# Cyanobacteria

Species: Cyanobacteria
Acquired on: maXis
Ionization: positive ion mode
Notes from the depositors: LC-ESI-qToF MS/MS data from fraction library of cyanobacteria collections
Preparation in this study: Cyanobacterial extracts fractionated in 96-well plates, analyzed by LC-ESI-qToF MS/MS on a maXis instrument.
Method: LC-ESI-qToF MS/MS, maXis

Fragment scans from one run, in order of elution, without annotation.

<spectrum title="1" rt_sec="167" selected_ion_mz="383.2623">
<masses>381.182 223.093 365.189 307.143 323.283 175.103 249.076 265.138 195.947 206.122</masses>
<heights>100 34 30 27 21 21 20 19 19 19</heights>
</spectrum>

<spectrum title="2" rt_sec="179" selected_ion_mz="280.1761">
<masses>252.132 262.121 224.106 149.096 234.125 209.077 205.124 250.080 278.173 193.118</masses>
<heights>100 62 47 45 44 42 33 32 32 30</heights>
</spectrum>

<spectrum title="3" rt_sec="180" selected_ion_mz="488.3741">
<masses>470.283 210.096 251.118 413.267 189.094 337.372 177.002 373.075 223.903 229.077</masses>
<heights>100 53 48 48 38 37 35 35 31 31</heights>
</spectrum>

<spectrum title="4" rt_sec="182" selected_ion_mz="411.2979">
<masses>409.221 365.191 391.207 321.139 279.150 281.108 366.193 195.107 200.106 363.252</masses>
<heights>100 75 67 63 56 50 49 48 46 46</heights>
</spectrum>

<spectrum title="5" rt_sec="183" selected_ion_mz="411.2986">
<masses>365.190 409.217 262.155 279.153 366.191 265.137 250.116 409.274 324.183 381.156</masses>
<heights>100 95 45 41 41 36 35 35 32 31</heights>
</spectrum>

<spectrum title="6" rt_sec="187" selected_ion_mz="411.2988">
<masses>365.190 250.162 409.221 249.146 318.183 363.169 335.188 223.126 309.137 58.060</masses>
<heights>100 70 70 69 63 53 48 43 38 32</heights>
</spectrum>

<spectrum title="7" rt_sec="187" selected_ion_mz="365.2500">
<masses>319.150 363.176 205.081 320.150 289.179 206.079 285.926 331.153 123.043 299.118</masses>
<heights>100 87 50 35 34 30 26 25 25 24</heights>
</spectrum>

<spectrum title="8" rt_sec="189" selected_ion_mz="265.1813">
<masses>263.123 125.093 263.232 254.074 59.060 207.098 146.931 247.002 262.324 95.040</masses>
<heights>100 4 2 2 2 2 2 2 2 2</heights>
</spectrum>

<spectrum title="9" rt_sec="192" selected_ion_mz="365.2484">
<masses>319.145 363.186 291.144 207.097 195.098 221.115 320.157 290.155 319.199 279.116</masses>
<heights>100 69 43 41 40 39 39 39 38 36</heights>
</spectrum>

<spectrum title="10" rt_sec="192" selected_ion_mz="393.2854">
<masses>142.937 109.101 391.208 207.092 239.090 315.126 275.116 247.096 195.967 237.112</masses>
<heights>100 65 47 45 39 35 34 33 32 32</heights>
</spectrum>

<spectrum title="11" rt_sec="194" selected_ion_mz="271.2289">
<masses>181.121 157.104 237.081 121.029 230.110 255.172 131.082 253.145 161.097 251.195</masses>
<heights>100 79 79 76 74 74 73 72 72 67</heights>
</spectrum>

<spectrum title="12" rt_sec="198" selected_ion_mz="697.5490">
<masses>360.214 365.192 274.177 361.213 207.097 343.203 275.177 218.115 359.133 353.217</masses>
<heights>100 27 27 21 12 7 6 6 6 5</heights>
</spectrum>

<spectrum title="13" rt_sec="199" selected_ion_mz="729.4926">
<masses>387.171 229.077 207.097 395.167 393.220 388.178 365.190 283.120 391.209 369.166</masses>
<heights>100 48 22 20 20 18 16 15 15 12</heights>
</spectrum>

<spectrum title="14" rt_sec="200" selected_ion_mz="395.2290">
<masses>207.096 393.223 267.118 142.937 257.039 363.158 249.147 331.084 350.090 365.186</masses>
<heights>100 38 24 20 19 16 16 14 14 14</heights>
</spectrum>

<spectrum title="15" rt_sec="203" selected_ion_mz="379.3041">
<masses>377.229 223.066 145.061 211.065 269.102 287.108 229.074 185.071 249.131 318.688</masses>
<heights>100 41 36 33 30 25 24 23 23 23</heights>
</spectrum>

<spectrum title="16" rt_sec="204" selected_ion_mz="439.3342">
<masses>437.251 393.220 279.155 360.214 391.203 363.153 421.261 223.126 381.146 305.103</masses>
<heights>100 94 32 24 20 15 15 15 13 13</heights>
</spectrum>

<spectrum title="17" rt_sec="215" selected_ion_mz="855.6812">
<masses>439.262 279.156 393.223 323.188 440.269 223.128 330.010 677.681 347.200 137.048</masses>
<heights>100 24 19 19 17 11 9 9 9 9</heights>
</spectrum>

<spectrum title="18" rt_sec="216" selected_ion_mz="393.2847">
<masses>247.127 347.179 391.208 306.178 248.136 275.159 345.164 191.067 348.186 349.194</masses>
<heights>100 66 56 48 27 27 23 23 20 17</heights>
</spectrum>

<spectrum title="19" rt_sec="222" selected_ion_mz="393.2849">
<masses>235.127 391.206 247.128 347.182 250.154 306.178 193.080 191.066 149.023 345.162</masses>
<heights>100 80 76 68 67 60 58 57 48 44</heights>
</spectrum>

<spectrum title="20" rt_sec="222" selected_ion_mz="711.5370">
<masses>367.207 365.192 207.095 369.215 368.211 279.115 221.108 333.204 222.069 317.210</masses>
<heights>100 27 26 21 20 10 8 8 6 6</heights>
</spectrum>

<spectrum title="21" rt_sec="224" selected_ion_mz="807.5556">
<masses>437.192 438.197 393.217 439.202 250.165 131.080 194.132 303.152 531.124 290.121</masses>
<heights>100 25 16 9 7 7 7 6 6 6</heights>
</spectrum>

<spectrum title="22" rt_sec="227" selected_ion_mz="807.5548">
<masses>437.193 438.195 393.226 439.270 395.228 263.826 439.201 469.158 666.264 215.067</masses>
<heights>100 25 22 12 11 7 7 6 6 6</heights>
</spectrum>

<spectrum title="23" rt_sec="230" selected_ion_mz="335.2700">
<masses>333.202 277.176 301.208 317.213 189.129 235.123 121.096 135.078 258.275 287.203</masses>
<heights>100 56 53 50 44 41 39 34 32 32</heights>
</spectrum>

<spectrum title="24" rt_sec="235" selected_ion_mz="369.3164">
<masses>367.207 207.098 225.142 275.159 221.111 281.172 277.174 350.264 303.153 210.158</masses>
<heights>100 75 72 66 62 62 58 53 52 46</heights>
</spectrum>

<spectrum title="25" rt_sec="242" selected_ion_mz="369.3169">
<masses>223.131 352.280 352.254 207.100 196.143 179.098 225.145 166.127 267.099 367.206</masses>
<heights>100 68 66 48 47 46 45 43 43 42</heights>
</spectrum>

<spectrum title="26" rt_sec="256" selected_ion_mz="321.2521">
<masses>302.208 302.235 319.225 290.182 231.092 187.036 217.866 126.137 242.937 53.912</masses>
<heights>100 91 87 75 73 65 63 62 59 58</heights>
</spectrum>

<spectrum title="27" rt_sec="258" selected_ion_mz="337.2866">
<masses>335.216 301.210 319.222 273.187 299.203 261.182 291.142 289.232 318.031 182.182</masses>
<heights>100 40 37 35 34 33 32 31 28 28</heights>
</spectrum>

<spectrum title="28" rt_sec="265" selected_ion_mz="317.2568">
<masses>315.186 279.234 315.224 203.179 170.908 240.985 299.197 235.861 201.136 259.214</masses>
<heights>100 82 70 65 51 49 49 44 41 41</heights>
</spectrum>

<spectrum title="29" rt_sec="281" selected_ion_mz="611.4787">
<masses>325.164 275.116 343.178 239.096 257.104 329.228 307.155 326.168 328.226 344.185</masses>
<heights>100 80 72 62 62 40 35 34 32 28</heights>
</spectrum>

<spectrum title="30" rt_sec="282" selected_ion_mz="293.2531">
<masses>291.192 275.197 209.151 160.131 276.208 257.202 291.159 199.134 229.072 239.103</masses>
<heights>100 15 15 14 13 13 12 10 10 10</heights>
</spectrum>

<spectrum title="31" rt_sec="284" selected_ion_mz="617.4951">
<masses>331.184 333.201 328.226 332.187 313.172 329.226 334.206 257.111 217.083 330.231</masses>
<heights>100 57 49 34 28 26 19 17 12 12</heights>
</spectrum>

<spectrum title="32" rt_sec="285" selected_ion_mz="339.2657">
<masses>207.098 291.194 149.092 208.100 161.075 138.989 169.135 153.128 292.195 279.174</masses>
<heights>100 53 25 17 11 10 9 9 9 9</heights>
</spectrum>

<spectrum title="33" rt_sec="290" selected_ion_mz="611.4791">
<masses>325.312 229.175 211.157 343.329 307.293 247.192 383.343 344.332 328.369 308.300</masses>
<heights>100 75 75 68 62 50 23 19 18 16</heights>
</spectrum>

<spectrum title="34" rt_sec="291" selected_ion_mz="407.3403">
<masses>309.341 207.189 333.350 217.181 211.157 149.157 310.342 405.474 247.193 122.110</masses>
<heights>100 29 29 23 21 17 17 17 16 16</heights>
</spectrum>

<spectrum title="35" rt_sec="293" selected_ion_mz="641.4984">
<masses>333.351 315.333 334.354 229.181 355.341 331.331 287.287 207.190 316.336 356.346</masses>
<heights>100 30 23 20 19 18 18 15 9 9</heights>
</spectrum>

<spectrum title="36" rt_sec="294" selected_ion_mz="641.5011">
<masses>333.351 355.344 207.189 287.288 334.353 331.331 229.180 206.217 315.334 313.314</masses>
<heights>100 37 20 19 19 17 16 15 15 12</heights>
</spectrum>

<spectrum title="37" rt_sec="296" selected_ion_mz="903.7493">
<masses>331.331 617.673 229.181 313.312 332.334 618.673 217.176 230.185 325.310 384.351</masses>
<heights>100 53 34 30 18 17 15 12 12 9</heights>
</spectrum>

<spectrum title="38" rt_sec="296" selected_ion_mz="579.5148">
<masses>291.320 292.329 159.190 275.323 293.335 251.310 310.350 309.340 307.285 121.160</masses>
<heights>100 21 17 17 14 12 10 10 9 9</heights>
</spectrum>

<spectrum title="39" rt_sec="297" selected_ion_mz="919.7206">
<masses>349.322 331.306 325.311 229.174 343.331 269.224 211.156 635.665 251.206 423.390</masses>
<heights>100 81 79 53 52 44 43 43 39 37</heights>
</spectrum>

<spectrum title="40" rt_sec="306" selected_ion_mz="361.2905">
<masses>359.217 359.322 347.258 323.144 211.060 312.204 199.094 342.177 341.145 134.973</masses>
<heights>100 15 13 13 12 12 12 12 12 11</heights>
</spectrum>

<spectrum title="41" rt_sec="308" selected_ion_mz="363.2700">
<masses>361.232 343.172 183.061 159.113 217.082 241.080 285.979 243.212 190.940 232.073</masses>
<heights>100 22 20 20 20 19 19 19 18 18</heights>
</spectrum>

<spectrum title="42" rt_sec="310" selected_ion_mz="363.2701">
<masses>361.233 325.168 341.138 307.155 183.041 201.042 343.186 195.099 268.109 274.099</masses>
<heights>100 35 32 29 27 25 25 24 19 19</heights>
</spectrum>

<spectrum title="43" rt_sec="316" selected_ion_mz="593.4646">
<masses>309.202 179.065 207.097 307.157 310.203 325.169 183.028 149.090 248.232 368.888</masses>
<heights>100 31 24 10 9 8 8 7 7 6</heights>
</spectrum>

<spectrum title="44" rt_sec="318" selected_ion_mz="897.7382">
<masses>325.170 183.030 307.154 611.384 201.041 211.062 229.074 575.350 343.178 612.391</masses>
<heights>100 78 58 53 47 46 36 32 31 30</heights>
</spectrum>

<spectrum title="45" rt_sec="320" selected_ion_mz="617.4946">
<masses>331.184 201.048 315.187 309.199 333.201 332.191 335.219 313.174 247.128 202.053</masses>
<heights>100 36 20 20 16 16 15 11 10 10</heights>
</spectrum>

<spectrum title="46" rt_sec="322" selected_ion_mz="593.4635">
<masses>309.202 179.066 310.203 207.097 325.172 343.178 149.101 576.369 307.149 201.047</masses>
<heights>100 45 44 30 16 14 12 12 12 11</heights>
</spectrum>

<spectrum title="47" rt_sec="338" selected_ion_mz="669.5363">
<masses>357.202 311.158 358.206 312.156 361.232 339.183 270.153 359.210 335.219 145.022</masses>
<heights>100 20 19 16 14 12 12 9 9 8</heights>
</spectrum>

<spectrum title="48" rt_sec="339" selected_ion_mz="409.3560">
<masses>335.218 289.177 407.240 247.129 320.142 333.185 117.064 367.159 311.163 305.124</masses>
<heights>100 22 13 10 10 10 9 9 9 9</heights>
</spectrum>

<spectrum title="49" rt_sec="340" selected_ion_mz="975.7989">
<masses>351.181 663.410 333.172 293.141 369.194 311.150 352.183 357.197 664.420 627.392</masses>
<heights>100 79 73 52 49 44 38 27 22 18</heights>
</spectrum>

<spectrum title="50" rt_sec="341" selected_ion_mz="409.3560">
<masses>335.217 311.150 289.176 309.113 407.290 407.244 247.126 237.145 385.191 146.076</masses>
<heights>100 44 40 32 31 26 26 24 23 22</heights>
</spectrum>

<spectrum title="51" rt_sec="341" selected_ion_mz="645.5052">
<masses>335.217 289.175 336.220 317.206 247.127 290.175 351.180 237.138 219.134 207.097</masses>
<heights>100 27 21 8 5 4 3 3 3 3</heights>
</spectrum>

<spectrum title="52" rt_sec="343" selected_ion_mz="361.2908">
<masses>359.223 278.230 212.119 319.213 291.192 277.220 307.162 248.135 314.282 359.143</masses>
<heights>100 91 81 79 76 75 75 73 70 70</heights>
</spectrum>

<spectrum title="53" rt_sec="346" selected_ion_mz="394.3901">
<masses>351.184 333.171 317.206 392.314 176.989 291.067 379.948 265.123 224.132 243.178</masses>
<heights>100 59 49 46 40 36 33 32 31 31</heights>
</spectrum>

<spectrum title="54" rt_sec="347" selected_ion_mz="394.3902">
<masses>392.308 317.213 293.147 311.156 351.176 337.204 369.193 135.045 237.158 361.166</masses>
<heights>100 77 68 65 59 56 51 50 49 44</heights>
</spectrum>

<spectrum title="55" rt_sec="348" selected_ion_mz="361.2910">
<masses>359.234 320.214 247.165 108.887 269.134 339.180 186.054 190.105 289.179 189.088</masses>
<heights>100 58 56 54 53 53 49 48 48 47</heights>
</spectrum>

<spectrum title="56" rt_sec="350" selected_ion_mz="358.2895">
<masses>271.165 255.182 313.181 271.130 265.029 337.208 285.141 323.193 167.822 191.071</masses>
<heights>100 79 79 70 67 67 65 64 62 62</heights>
</spectrum>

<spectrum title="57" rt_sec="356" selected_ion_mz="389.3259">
<masses>149.020 343.220 351.182 321.806 317.132 349.190 319.165 171.032 314.903 326.051</masses>
<heights>100 54 44 43 41 41 38 38 38 37</heights>
</spectrum>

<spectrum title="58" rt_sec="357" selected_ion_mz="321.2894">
<masses>207.096 262.034 263.221 206.951 107.043 163.100 319.302 187.147 184.221 157.096</masses>
<heights>100 41 36 35 31 30 28 27 26 26</heights>
</spectrum>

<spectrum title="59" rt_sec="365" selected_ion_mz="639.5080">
<masses>335.191 353.195 330.700 133.074 395.141 186.084 263.066 163.109 213.112 237.066</masses>
<heights>100 99 89 86 83 76 73 70 69 69</heights>
</spectrum>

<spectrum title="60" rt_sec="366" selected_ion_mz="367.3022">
<masses>235.128 319.221 320.232 236.128 365.263 365.144 293.156 211.123 349.267 343.224</masses>
<heights>100 20 17 16 14 12 9 9 8 7</heights>
</spectrum>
